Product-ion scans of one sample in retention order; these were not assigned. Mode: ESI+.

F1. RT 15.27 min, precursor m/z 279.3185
149.1000	53
201.0932	10
202.2103	2
205.1294	22
219.1490	100
261.1495	4

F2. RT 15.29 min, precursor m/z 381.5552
179.1711	14
181.1825	27
184.1780	12
197.2159	35
201.2097	19
215.2000	69
225.1837	38
243.1846	100
261.1740	75
275.1727	19

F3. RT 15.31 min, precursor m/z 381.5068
169.2167	20
181.1736	31
187.2022	33
197.1867	45
199.2204	22
215.1982	88
225.1399	39
243.1680	100
261.1718	92
275.2444	48

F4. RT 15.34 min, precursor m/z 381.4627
163.2081	20
173.1659	17
181.1470	28
197.1659	46
201.1722	18
215.1748	59
225.0884	40
243.1629	100
261.1772	81
275.2134	33

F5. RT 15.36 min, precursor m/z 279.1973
149.1013	100
181.0541	3
191.0885	5
201.1782	17
205.1290	35
215.1483	2
219.1654	71
223.1612	9
256.0235	3
261.1525	3

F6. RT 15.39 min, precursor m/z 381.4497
169.2108	12
181.1631	18
197.1740	26
199.1138	17
201.1272	14
215.1743	47
225.1468	23
243.1663	100
261.1993	62
275.2337	24

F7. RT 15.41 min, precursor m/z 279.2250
149.1146	55
201.0502	17
205.1286	10
219.1319	100
261.2420	7

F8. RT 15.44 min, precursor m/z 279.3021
149.1272	52
159.1483	5
161.1483	12
201.2579	15
202.1789	3
205.1358	32
215.2418	2
219.1221	100
261.2644	11
263.1792	2

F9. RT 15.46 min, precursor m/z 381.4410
181.2152	38
187.2279	20
197.1870	40
215.1821	82
225.1902	43
233.2031	20
243.2023	100
261.1826	90
275.2133	28
293.2278	18

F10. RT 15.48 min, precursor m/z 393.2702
181.1741	65
183.1357	19
199.2000	61
209.1443	20
227.1619	94
245.2018	100
263.2303	55
305.2165	58
333.2825	20
351.2505	52

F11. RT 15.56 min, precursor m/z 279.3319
149.0828	43
201.0900	13
205.0098	8
205.2418	5
219.0875	100
220.1794	10
223.1482	2
261.0481	6

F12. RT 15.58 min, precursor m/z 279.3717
149.1218	75
183.2108	4
201.1723	18
205.1342	30
219.1405	100
222.2733	3
243.1167	5
251.0541	4
261.1169	5
262.1168	4

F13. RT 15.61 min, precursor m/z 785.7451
333.2111	100

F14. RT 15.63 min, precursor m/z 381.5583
169.1683	16
181.1795	25
197.1761	35
199.1745	15
215.1371	65
225.2068	56
243.1930	100
261.1351	60
275.2127	41
293.1844	23

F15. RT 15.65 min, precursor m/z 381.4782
169.2022	15
181.1597	26
187.1899	17
197.1606	42
199.2453	18
215.1835	83
225.1410	32
243.1489	100
261.1425	86
275.1941	21

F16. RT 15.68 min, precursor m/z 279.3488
141.0544	3
149.1011	48
159.1482	7
201.0271	6
205.0545	33
209.2109	3
219.1165	100
243.0859	5
260.3043	4

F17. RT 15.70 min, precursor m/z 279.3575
149.0936	71
194.9600	4
201.1239	37
205.1716	35
219.1287	100
260.3046	5
261.0675	21

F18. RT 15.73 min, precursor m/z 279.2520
149.1620	83
167.0972	8
174.0856	7
201.1245	12
205.1130	29
218.1170	6
219.1326	100
220.2481	13
223.2397	7
260.2441	8

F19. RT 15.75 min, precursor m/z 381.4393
171.1844	16
181.1799	34
187.1631	15
197.2048	40
199.1933	20
215.1779	67
225.1463	33
243.1946	97
261.2051	100
275.1747	25

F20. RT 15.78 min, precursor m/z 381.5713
181.1720	20
187.2393	14
197.1888	31
199.2052	16
215.1748	75
225.1744	35
233.1750	14
243.1496	100
261.2067	85
293.1544	17

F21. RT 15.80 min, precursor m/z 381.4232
181.1019	13
197.1659	39
199.1857	26
201.1657	17
215.1789	66
225.2176	27
243.1558	100
261.1747	79
275.1596	48
293.2167	15

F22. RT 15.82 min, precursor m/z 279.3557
149.1575	46
185.2108	3
201.1615	23
205.1479	23
219.1568	100

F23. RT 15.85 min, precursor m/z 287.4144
161.1536	10
177.1825	8
187.2111	11
189.2282	11
199.1830	10
201.2539	9
205.1837	11
229.2376	11
231.2560	23
269.2910	100

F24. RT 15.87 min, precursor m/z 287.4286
171.1481	19
177.2145	19
189.2130	20
199.1980	21
203.2511	18
205.2521	24
213.2282	43
227.2402	23
231.2717	34
269.2849	100

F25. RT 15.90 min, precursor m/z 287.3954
189.2336	12
199.2523	31
201.1786	10
213.2304	23
217.2203	8
227.2075	8
229.2447	11
231.2478	19
257.2873	10
269.2843	100

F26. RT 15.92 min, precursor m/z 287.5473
159.1932	9
161.1942	9
187.2351	8
199.2260	12
203.1642	5
213.2339	20
231.2759	27
257.3188	12
259.3159	8
269.3246	100

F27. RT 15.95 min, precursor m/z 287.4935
133.1769	17
173.1824	19
199.2076	21
205.2604	13
213.2086	29
227.2570	22
231.2707	23
257.3054	20
259.2801	22
269.2952	100

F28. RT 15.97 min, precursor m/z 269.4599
131.0307	16
159.1325	38
161.1283	13
173.1606	23
185.2262	63
187.2384	15
199.2133	100
213.2725	89
227.2459	27
241.2661	20

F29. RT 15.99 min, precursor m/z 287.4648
173.1922	15
187.2076	12
199.2061	9
213.2281	27
215.2245	7
217.2699	10
231.2295	15
257.2969	6
259.2623	10
269.3060	100

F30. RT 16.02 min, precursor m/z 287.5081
161.1707	11
189.2439	17
199.2253	12
203.2527	12
213.2345	30
215.2698	10
231.2799	30
257.3076	13
259.3010	11
269.3134	100

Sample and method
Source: Tithonia diversifolia
This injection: extract: methanol:water 7:3; material: leaves; method: positive mode, ion trap
Data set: C.lacinia e T. diversifolia
Tags: LC-MS, Chlosyne lacinia, Tithonia diversifolia
